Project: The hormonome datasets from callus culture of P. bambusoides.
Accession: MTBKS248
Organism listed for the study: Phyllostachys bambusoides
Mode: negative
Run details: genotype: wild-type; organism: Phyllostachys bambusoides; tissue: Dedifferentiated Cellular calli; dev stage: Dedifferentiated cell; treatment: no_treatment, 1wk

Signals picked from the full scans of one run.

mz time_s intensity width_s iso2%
208.985 992 1.7e3 16 -
214.153 994 1.2e3 2 -
209.013 994 1.3e3 4 -
209.021 994 1.1e3 7 -
214.003 995 2.1e3 7 -
214.036 997 1.0e3 2 -
214.072 998 1.0e3 3 -
209.013 999 2.0e3 3 -
209.057 1000 1.7e3 11 -
214.080 1000 8.1e2 2 -
208.985 1000 1.7e3 12 -
209.021 1000 1.0e3 3 -
209.046 1002 5.6e3 149 -
208.936 1002 8.6e2 3 -
214.153 1004 3.4e3 11 -
214.072 1006 1.1e3 6 -
214.109 1007 1.9e3 11 -
214.003 1007 1.9e3 18 -
209.101 1009 1.5e3 4 -
208.940 1010 4.9e3 110 -
209.155 1010 2.1e3 7 -
208.985 1011 1.6e3 4 -
214.072 1012 9.1e2 4 -
209.057 1016 1.8e3 10 -
209.013 1016 1.1e3 10 -
209.009 1017 3.0e3 10 -
214.062 1018 1.5e3 3 -
214.109 1019 1.2e3 5 -
331.204 1021 1.5e3 5 -
333.135 1021 1.5e4 5 -
333.229 1021 2.7e3 4 -
331.119 1023 5.2e4 6 -
333.147 1024 2.4e3 6 -
333.111 1024 2.3e3 3 -
333.099 1024 1.8e3 5 -
333.156 1024 5.2e3 52 -
333.182 1024 2.3e3 6 -
331.167 1025 2.1e3 10 -
333.120 1026 2.8e3 11 -
333.208 1028 2.6e3 6 -
331.204 1029 1.9e3 10 -
333.182 1031 1.6e3 8 -
331.131 1031 1.7e3 4 -
331.140 1034 7.9e3 24 -
333.126 1036 2.0e3 3 -
331.119 1036 1.0e5 6 -
331.249 1037 4.2e4 5 -
333.229 1038 2.3e3 17 -
333.147 1039 2.5e3 3 -
333.099 1039 1.6e3 4 -
333.111 1041 2.0e3 4 -
331.219 1042 9.8e3 4 -
331.266 1042 2.9e3 2 -
333.022 1046 1.7e3 5 -
331.156 1046 1.2e4 9 -
333.146 1046 2.0e3 9 -
331.214 1048 5.1e4 9 -
333.031 1048 7.6e3 5 -
331.000 1050 1.4e4 89 -
333.245 1051 3.1e4 6 -
331.240 1051 4.1e6 7 -
333.182 1052 1.8e3 2 -
333.192 1054 4.2e4 7 -
331.203 1055 2.3e3 4 -
331.193 1056 6.7e3 5 -
331.120 1056 3.9e3 6 -
333.245 1061 1.7e4 6 -
331.240 1062 2.5e6 6 -
331.167 1063 5.0e3 5 -
333.229 1066 2.5e3 8 -
333.120 1068 3.6e3 37 -
333.147 1069 2.3e3 2 -
331.266 1070 2.4e3 4 -
330.984 1070 1.6e3 2 -
333.245 1071 8.1e3 6 -
333.031 1071 2.0e3 5 -
331.260 1071 7.2e3 5 -
331.256 1072 5.7e3 4 -
333.182 1074 2.4e3 12 -
333.219 1075 1.3e3 4 -
331.177 1075 8.1e4 8 -
331.070 1077 3.1e3 6 -
333.110 1078 2.4e3 6 -
333.207 1079 1.9e3 2 -
331.120 1079 4.0e3 16 -
333.168 1081 2.5e6 6 -
331.167 1084 1.8e3 3 -
331.141 1085 7.5e3 46 -
331.192 1087 1.4e3 3 -
333.120 1087 2.2e3 6 -
333.284 1091 2.5e3 6 -
333.050 1091 1.7e3 5 -
331.249 1091 3.2e4 6 -
333.156 1094 4.9e3 23 -
333.146 1094 2.0e3 8 -
333.182 1095 1.6e3 5 -
333.075 1096 3.1e3 9 -
331.177 1096 5.3e4 8 -
331.154 1098 2.2e4 9 -
331.118 1098 6.7e3 9 -
333.182 1098 1.5e3 3 -
331.131 1100 1.5e3 3 -
333.100 1102 1.3e3 2 -
330.984 1104 1.8e3 5 -
333.229 1107 4.3e3 17 -
331.167 1108 2.8e3 4 -
322.166 1111 3.0e3 2 -
322.070 1113 2.9e3 6 -
328.248 1116 1.7e3 3 -
328.140 1117 2.2e3 8 -
328.177 1120 1.2e4 7 -
322.186 1120 8.0e2 2 -
328.222 1125 7.3e5 13 -
328.128 1129 1.3e3 3 -
328.117 1130 2.6e3 4 -
328.139 1131 9.7e3 7 -
328.185 1136 6.8e3 62 -
322.203 1142 1.1e4 7 -
328.149 1145 3.3e3 9 -
328.249 1147 3.3e3 4 -
328.120 1147 1.6e3 3 -
322.130 1149 3.8e3 7 -
322.094 1149 2.6e3 5 -
322.203 1158 1.7e4 8 -
328.222 1158 4.6e5 9 -
322.211 1163 2.0e3 6 -
328.168 1169 1.4e3 2 -
322.130 1170 7.6e3 8 -
322.175 1170 9.6e3 21 -
322.166 1171 3.6e3 24 -
328.223 1174 4.1e6 6 -
328.239 1175 1.4e4 8 -
322.203 1177 3.0e4 8 -
322.130 1181 2.7e3 7 -
328.140 1183 2.0e3 11 -
322.211 1184 1.5e3 4 -
328.168 1184 1.6e3 2 -
328.177 1185 2.5e3 10 -
328.120 1195 2.0e3 5 -
322.095 1196 8.9e2 2 -
322.130 1197 1.2e3 2 -
322.211 1198 8.3e3 6 -
322.203 1198 5.9e3 7 -
328.140 1202 3.3e3 3 -
328.149 1203 3.3e3 8 -
322.136 1205 3.1e4 8 -
322.187 1213 1.5e3 7 -
328.156 1214 1.6e3 2 -
322.166 1215 2.2e3 3 -
322.211 1215 2.0e3 6 -
322.212 1223 1.5e3 3 -
328.156 1224 2.1e3 3 -
328.177 1225 1.6e3 4 -
322.130 1225 3.4e3 5 -
